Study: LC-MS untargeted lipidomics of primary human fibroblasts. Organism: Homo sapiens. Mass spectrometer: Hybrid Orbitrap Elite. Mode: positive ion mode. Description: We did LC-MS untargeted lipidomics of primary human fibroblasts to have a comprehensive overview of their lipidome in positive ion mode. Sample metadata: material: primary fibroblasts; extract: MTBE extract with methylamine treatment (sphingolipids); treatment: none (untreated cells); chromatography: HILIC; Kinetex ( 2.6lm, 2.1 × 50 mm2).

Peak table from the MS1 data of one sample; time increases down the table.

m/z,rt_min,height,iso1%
328.285,2.02,7.6e3,-
465.441,2.02,6.9e3,-
223.217,2.02,6.1e3,-
600.410,2.02,5.8e3,-
401.066,2.02,4.9e3,-
527.413,2.02,4.7e3,-
341.280,2.03,1.9e4,23
331.209,2.03,1.3e4,-
369.275,2.03,9.7e3,-
285.096,2.03,8.2e3,-
338.150,2.03,8.1e3,-
364.342,2.03,6.4e3,-
467.358,2.03,6.3e3,-
473.366,2.03,6.0e3,-
324.274,2.03,4.9e3,-
421.345,2.03,4.8e3,-
416.233,2.03,4.3e3,-
340.296,2.05,2.1e4,-
664.457,2.05,1.1e4,-
206.243,2.05,1.1e4,-
239.139,2.05,9.9e3,-
474.342,2.05,7.6e3,-
472.399,2.05,7.4e3,-
238.228,2.05,7.3e3,-
329.253,2.05,6.8e3,-
408.368,2.05,6.2e3,-
238.180,2.05,5.8e3,-
429.340,2.05,5.6e3,-
980.279,2.05,4.9e3,-
638.656,2.05,4.5e3,-
514.446,2.05,4.0e3,-
405.263,2.06,1.1e4,-
470.368,2.06,9.1e3,-
268.139,2.06,7.8e3,-
612.183,2.06,5.1e3,-
269.211,2.06,5.0e3,-
341.269,2.06,4.4e3,-
271.202,2.08,1.5e4,-
359.290,2.08,1.4e4,-
338.233,2.08,9.2e3,-
